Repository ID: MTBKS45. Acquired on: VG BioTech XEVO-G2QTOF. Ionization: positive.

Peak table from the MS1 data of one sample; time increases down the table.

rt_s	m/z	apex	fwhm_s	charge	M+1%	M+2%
5	158.002	2.7e2	1	-	-	-
5	135.948	2.9e2	1	-	-	-
5	159.965	2.9e2	1	-	-	-
6	186.954	4.8e2	0	-	-	-
6	135.950	2.9e2	1	-	-	-
7	159.968	5.1e2	2	-	-	-
7	186.957	4.1e2	1	-	-	-
7	186.954	4.0e2	2	-	-	-
8	186.958	5.0e2	1	-	-	-
9	130.966	4.4e2	1	-	-	-
10	182.987	2.6e2	1	-	-	-
10	158.005	2.8e2	1	-	-	-
10	130.967	3.5e2	1	-	-	-
11	186.960	4.2e2	1	-	-	-
11	135.946	3.2e2	3	-	-	-
12	143.959	2.6e2	1	-	-	-
12	186.958	4.2e2	1	-	-	-
12	128.949	2.7e2	1	-	-	-
13	182.985	3.0e2	2	-	-	-
14	158.004	2.9e2	2	-	-	-
14	159.973	3.3e2	1	-	-	-
15	113.964	2.7e2	3	-	-	-
15	163.940	2.6e2	1	-	-	-
16	130.968	3.4e2	1	-	-	-
16	158.001	2.8e2	1	-	-	-
17	135.945	2.7e2	3	-	-	-
18	176.974	3.1e2	1	-	-	-
19	159.966	3.4e2	1	-	-	-
20	158.003	2.9e2	1	-	-	-
21	130.967	4.4e2	1	-	-	-
21	145.929	2.9e2	2	-	-	-
22	159.968	4.3e2	1	-	-	-
22	158.004	3.1e2	1	-	-	-
24	130.967	4.9e2	1	-	-	-
25	158.004	2.6e2	3	-	-	-
25	128.951	2.8e2	2	-	-	-
26	113.964	3.5e2	4	-	-	-
26	159.967	3.2e2	2	-	-	-
27	158.003	2.8e2	2	-	-	-
29	159.967	4.3e2	2	-	-	-
29	143.958	3.7e2	1	-	-	-
30	186.960	3.2e2	1	-	-	-
30	159.973	2.8e2	2	-	-	-
31	182.984	2.6e2	1	-	-	-
31	158.003	4.0e2	1	-	-	-
31	158.000	2.7e2	1	-	-	-
32	130.967	4.5e2	3	-	-	-
32	159.969	3.6e2	4	-	-	-
33	182.987	2.6e2	1	-	-	-
34	186.957	5.1e2	2	-	-	-
34	113.965	3.3e2	1	-	-	-
35	130.966	3.5e2	2	-	-	-
35	186.956	4.9e2	3	-	-	-
35	143.959	3.1e2	2	-	-	-
36	158.002	2.9e2	2	-	-	-
37	159.968	4.6e2	1	-	-	-
37	186.951	3.9e2	1	-	-	-
39	158.004	3.2e2	1	-	-	-
39	186.957	5.7e2	3	-	-	-
40	113.964	2.9e2	3	-	-	-
40	182.987	2.6e2	1	-	-	-
40	158.001	3.1e2	1	-	-	-
40	186.954	4.5e2	2	-	-	-
41	130.968	3.9e2	1	-	-	-
42	147.167	2.9e2	1	-	-	-
42	129.139	5.0e2	2	-	-	-
42	152.039	3.0e2	1	-	-	-
42	102.035	4.3e2	1	-	-	-
43	328.904	3.0e2	1	-	-	-
43	151.949	2.6e2	1	-	-	-
43	199.942	4.5e2	1	-	-	-
43	146.030	3.6e2	3	-	-	-
43	428.898	3.6e2	1	-	-	-
43	169.048	2.9e2	1	-	-	-
43	384.934	2.8e2	1	-	-	-
43	200.938	5.0e2	3	-	-	-
43	218.947	3.4e2	2	-	-	-
43	105.003	4.5e2	1	-	-	-
43	314.954	3.2e2	1	-	-	-
43	382.920	2.9e2	1	-	-	-
43	151.951	2.9e2	1	-	-	-
43	244.000	2.8e2	1	-	-	-
43	328.899	5.0e2	1	-	-	-
43	410.927	4.4e2	1	-	-	-
43	413.872	3.0e2	1	-	-	-
43	382.931	5.1e2	1	-	-	-
43	640.895	3.2e2	1	-	-	-
43	147.167	2.9e2	1	-	-	-
43	218.978	2.7e2	1	-	-	-
44	384.927	4.9e2	1	-	-	-
44	255.943	3.7e2	2	-	-	-
44	412.924	3.4e2	1	-	-	-
44	638.884	2.8e2	1	-	-	-
44	426.897	6.3e2	2	-	-	-
44	217.952	3.6e2	2	-	-	-
44	170.065	3.0e2	1	-	-	-
44	442.880	4.9e2	3	-	-	-
44	313.923	2.8e2	3	-	-	-
44	382.927	4.5e2	2	-	-	-
44	232.928	3.2e2	1	-	-	-
